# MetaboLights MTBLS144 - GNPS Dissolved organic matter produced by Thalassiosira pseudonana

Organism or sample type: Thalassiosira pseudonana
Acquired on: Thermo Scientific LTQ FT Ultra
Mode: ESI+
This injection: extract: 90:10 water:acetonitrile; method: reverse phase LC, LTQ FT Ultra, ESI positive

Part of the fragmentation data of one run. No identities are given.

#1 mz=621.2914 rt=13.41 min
271.0818 / 2
301.1247 / 33
373.0933 / 3
430.1281 / 3
448.1129 / 100
466.1330 / 14
573.0298 / 48
585.1682 / 3

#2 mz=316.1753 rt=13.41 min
165.1057 / 3
183.0455 / 61
199.9860 / 2
263.0778 / 17
274.8366 / 3
280.9880 / 100

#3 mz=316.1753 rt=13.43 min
183.0602 / 49
263.0856 / 12
274.8662 / 3
280.8150 / 100

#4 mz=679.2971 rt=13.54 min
460.0829 / 2
461.1451 / 6
504.0729 / 5
505.1230 / 12
506.1164 / 3
507.1629 / 4
522.1276 / 7
523.1205 / 28
524.1105 / 100
630.1906 / 3
646.1245 / 2
648.1916 / 2

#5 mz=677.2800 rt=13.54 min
442.1348 / 5
460.1160 / 30
461.1684 / 5
472.1017 / 3
488.1378 / 2
504.0658 / 51
505.1263 / 8
506.1454 / 13
507.1378 / 3
522.0723 / 100
523.1319 / 13
524.2050 / 3
627.1649 / 2
629.1195 / 8
630.1329 / 2
644.9348 / 4
647.0690 / 6

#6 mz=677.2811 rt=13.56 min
442.1577 / 5
460.1441 / 28
461.1186 / 4
472.0363 / 3
504.0662 / 53
504.9594 / 8
506.1903 / 12
507.1678 / 3
521.5292 / 2
522.0601 / 100
523.1273 / 13
524.0750 / 3
629.1805 / 6
645.0671 / 5
647.0938 / 7

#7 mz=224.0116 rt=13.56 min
148.9568 / 3
159.0963 / 3
163.0483 / 12
163.9505 / 4
166.0146 / 2
167.1401 / 2
177.1537 / 8
178.0988 / 4
179.1387 / 2
181.0483 / 4
181.9728 / 26
182.9003 / 100
184.0182 / 4
187.0673 / 3
197.0734 / 3
201.0128 / 3

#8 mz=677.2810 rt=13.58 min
442.1976 / 6
460.1151 / 28
461.1964 / 3
472.0720 / 3
504.0981 / 49
505.1833 / 7
506.1780 / 11
522.0561 / 100
523.1230 / 12
524.0974 / 3
629.1976 / 8
645.0193 / 5
647.1115 / 7

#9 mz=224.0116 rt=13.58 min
149.0865 / 4
153.1913 / 3
163.0872 / 18
167.0780 / 2
177.1355 / 8
178.0656 / 4
181.0598 / 6
182.0261 / 15
182.8997 / 100
183.8919 / 2
195.1321 / 4

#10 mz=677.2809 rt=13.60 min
373.1501 / 2
442.1858 / 5
460.1857 / 29
461.1516 / 4
472.1058 / 3
504.1224 / 49
505.0788 / 10
506.2061 / 12
507.1264 / 3
522.1031 / 100
523.0941 / 12
524.1183 / 2
629.1848 / 8
645.0287 / 5
647.1028 / 6

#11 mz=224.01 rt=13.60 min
109.0471 / 3
148.0242 / 2
149.0414 / 8
151.1103 / 3
159.1319 / 7
161.1673 / 3
163.1733 / 20
164.1772 / 9
167.0608 / 3
173.1700 / 3
177.1067 / 12
178.1634 / 2
180.1075 / 4
180.9488 / 8
181.9486 / 19
182.9182 / 100
183.7825 / 3
187.1922 / 3
191.0725 / 4
192.1646 / 3
194.0346 / 3
194.8665 / 3
200.8238 / 2

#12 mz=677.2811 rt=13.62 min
442.0735 / 6
460.1872 / 31
461.1477 / 6
472.0938 / 3
504.0297 / 49
505.0282 / 12
506.1088 / 14
507.2763 / 5
521.4893 / 3
522.0993 / 100
523.1479 / 17
524.0687 / 3
629.1505 / 6
641.1053 / 2
645.1932 / 5
647.2329 / 7

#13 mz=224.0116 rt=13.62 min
145.0603 / 3
149.1854 / 5
151.1558 / 2
159.1690 / 2
161.1917 / 2
163.0954 / 21
164.2087 / 3
167.1179 / 5
177.0896 / 6
178.0224 / 6
181.0533 / 2
181.9459 / 20
182.9042 / 100
187.1584 / 2
200.8213 / 2

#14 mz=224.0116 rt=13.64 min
145.0932 / 3
149.0015 / 5
163.1463 / 24
164.1215 / 3
164.8186 / 2
167.1607 / 4
177.1246 / 13
177.9168 / 2
181.1236 / 6
181.9601 / 16
182.9056 / 100
183.8224 / 5
187.1030 / 3
196.0886 / 3
200.8896 / 3

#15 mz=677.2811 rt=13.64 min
373.1457 / 6
442.1747 / 6
460.1633 / 30
461.0239 / 7
492.1146 / 2
504.0609 / 53
505.0502 / 12
506.1596 / 10
507.1332 / 4
521.5821 / 4
522.1061 / 100
523.0921 / 26
524.0800 / 3
615.1481 / 2
629.1072 / 7
630.0746 / 4
631.0613 / 3
641.1108 / 3
645.1616 / 6
647.2440 / 6

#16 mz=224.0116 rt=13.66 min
121.0136 / 3
123.0877 / 3
137.0985 / 2
149.0610 / 5
159.1892 / 2
162.1069 / 3
163.0943 / 14
164.9794 / 3
167.0960 / 5
177.0717 / 9
179.0157 / 2
180.1392 / 3
181.1982 / 5
182.0358 / 21
182.8965 / 100
184.0679 / 3
187.1048 / 4

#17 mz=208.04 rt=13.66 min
89.1028 / 11
95.1327 / 7
109.1132 / 4
119.1371 / 9
121.1588 / 8
124.9129 / 4
139.1091 / 14
143.1106 / 12
146.0458 / 8
147.1488 / 62
148.1477 / 8
149.0192 / 4
152.1338 / 6
152.9472 / 5
156.1185 / 5
161.0537 / 80
163.0083 / 11
164.1223 / 3
165.1896 / 12
166.1233 / 100
166.9852 / 79
167.8652 / 8
174.1297 / 10
177.8698 / 14
178.9965 / 36
180.1298 / 17
181.1870 / 3
208.0423 / 27

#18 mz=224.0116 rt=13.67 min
149.0290 / 5
151.1322 / 3
159.0777 / 4
161.1448 / 2
163.1543 / 19
163.9939 / 3
165.0099 / 6
167.1299 / 4
177.1270 / 8
178.1583 / 2
179.2164 / 2
181.1327 / 4
181.9910 / 19
182.9764 / 100
183.8729 / 4
187.2132 / 4
191.1170 / 2
195.2388 / 5

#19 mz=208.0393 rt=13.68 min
107.1151 / 4
119.1468 / 7
123.1382 / 11
127.1340 / 56
131.1590 / 8
133.1318 / 13
139.1342 / 12
145.1003 / 12
146.0208 / 5
147.0871 / 43
148.0006 / 9
149.9684 / 9
151.0718 / 42
156.9485 / 5
159.0697 / 6
161.0625 / 55
163.0541 / 5
164.0572 / 5
166.0020 / 39
166.8216 / 100
167.8383 / 5
171.2041 / 14
172.1495 / 5
175.1401 / 12
178.1252 / 9
178.9052 / 20
180.1807 / 7
181.1874 / 4

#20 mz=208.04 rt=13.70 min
107.0818 / 9
123.1164 / 11
131.1565 / 5
135.0071 / 4
137.1116 / 4
144.1441 / 6
145.1441 / 17
147.0562 / 50
148.0589 / 7
151.1727 / 19
152.0226 / 5
155.9739 / 5
160.1446 / 4
161.0872 / 83
162.0119 / 6
163.0466 / 10
165.0087 / 9
166.0440 / 51
166.8870 / 100
169.0359 / 4
171.1325 / 15
173.1312 / 4
174.1754 / 13
175.0095 / 15
176.1311 / 7
179.0938 / 31
180.2121 / 5
180.9933 / 13

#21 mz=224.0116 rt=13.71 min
135.0893 / 2
149.0372 / 3
164.1349 / 4
167.1984 / 6
177.0964 / 7
178.1262 / 5
178.9887 / 3
180.0738 / 3
180.9988 / 2
181.9402 / 18
182.9208 / 100
183.9113 / 4
187.0698 / 5
191.1764 / 2
195.2150 / 3
196.1041 / 3

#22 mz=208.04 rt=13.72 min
89.1174 / 7
109.0925 / 5
121.1159 / 11
123.1621 / 14
127.1416 / 83
131.1586 / 14
135.0841 / 7
137.0128 / 8
145.1573 / 23
146.0305 / 12
147.1833 / 48
148.0535 / 12
149.0508 / 13
151.1200 / 43
152.1264 / 10
155.8232 / 6
161.0710 / 92
162.1794 / 11
163.1505 / 11
165.0780 / 25
166.0197 / 76
166.8295 / 100
171.1238 / 18
174.0631 / 14
175.9024 / 5
179.1592 / 20
180.1013 / 5
181.2185 / 10

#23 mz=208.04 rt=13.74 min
105.1031 / 7
107.1260 / 6
119.0869 / 13
127.1590 / 70
133.0959 / 16
139.1208 / 12
143.1167 / 7
145.1433 / 16
147.1203 / 54
148.1482 / 6
149.1382 / 20
151.1374 / 36
156.1242 / 12
160.9736 / 87
161.9863 / 14
163.0709 / 23
164.1551 / 10
165.0861 / 15
165.9659 / 42
166.8729 / 100
168.1050 / 8
171.1992 / 8
171.8527 / 9
174.0176 / 8
175.2023 / 8
177.8558 / 9
179.2242 / 7
180.7877 / 7

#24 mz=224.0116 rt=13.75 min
149.0370 / 4
151.1721 / 3
163.1055 / 14
165.0844 / 3
167.0801 / 3
173.1318 / 2
178.0725 / 3
180.8797 / 3
182.0418 / 19
182.9276 / 100
183.9932 / 3
187.0789 / 3
195.1721 / 4

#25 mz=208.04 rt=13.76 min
83.1143 / 3
95.0950 / 4
105.0400 / 19
111.1423 / 4
131.0298 / 10
133.1254 / 23
135.0450 / 7
137.1623 / 3
139.1258 / 16
143.1062 / 15
145.1741 / 13
147.0550 / 62
149.0683 / 11
151.0933 / 44
152.0481 / 7
161.0383 / 55
161.9860 / 11
163.1052 / 11
164.0855 / 7
164.9978 / 18
166.0847 / 64
166.8806 / 100
167.9141 / 5
171.0730 / 16
174.1237 / 13
177.1789 / 5
179.1469 / 19
179.8935 / 4

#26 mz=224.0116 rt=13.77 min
149.1734 / 9
159.0828 / 2
163.0535 / 12
164.1819 / 4
165.1182 / 3
167.1338 / 4
173.1037 / 3
177.2225 / 5
178.0307 / 4
179.1684 / 3
182.0242 / 18
182.9043 / 100
184.0057 / 2
187.0186 / 3
188.1070 / 2
195.2225 / 3
195.9425 / 2
200.7798 / 2

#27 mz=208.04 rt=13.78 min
105.1200 / 11
108.9203 / 6
123.1358 / 7
127.1061 / 52
131.1236 / 19
133.0114 / 22
139.1430 / 10
143.0415 / 8
145.0734 / 36
146.0525 / 8
147.0889 / 83
148.1538 / 13
151.0899 / 44
152.1599 / 4
156.1618 / 13
160.9987 / 69
161.9051 / 18
162.9628 / 9
163.8851 / 6
164.9941 / 21
165.9753 / 60
166.8589 / 100
168.0108 / 5
170.9656 / 12
173.1805 / 4
174.0833 / 12
178.9961 / 6
181.0928 / 6

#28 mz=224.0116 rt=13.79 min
149.0853 / 6
163.0564 / 13
164.1766 / 4
167.1365 / 4
172.9157 / 10
177.0718 / 7
178.1701 / 3
180.1008 / 3
181.0384 / 4
181.9954 / 19
182.9430 / 100
183.8889 / 3
187.1901 / 3
195.1088 / 2

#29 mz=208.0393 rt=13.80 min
95.0896 / 6
105.1251 / 14
119.1374 / 23
123.1574 / 10
127.1241 / 34
129.0712 / 5
133.1327 / 10
137.0760 / 4
144.0873 / 4
147.1202 / 100
148.1076 / 13
149.1510 / 17
151.0380 / 25
156.1253 / 20
157.0919 / 5
161.0528 / 53
162.0751 / 9
163.0199 / 6
165.0912 / 9
165.9592 / 29
166.9398 / 67
169.0075 / 4
171.1457 / 16
174.0370 / 10
175.1278 / 6
179.1641 / 5
179.9062 / 3
189.0514 / 3

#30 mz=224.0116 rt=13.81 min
123.1604 / 2
139.0352 / 3
145.1599 / 3
147.1354 / 2
151.1860 / 2
159.0247 / 4
163.0836 / 12
163.9230 / 4
164.9967 / 3
173.0310 / 11
174.1362 / 3
177.1565 / 9
178.0879 / 5
181.0539 / 4
181.9592 / 17
182.9522 / 100
183.9564 / 5
187.1907 / 3
194.2219 / 3
194.9760 / 4
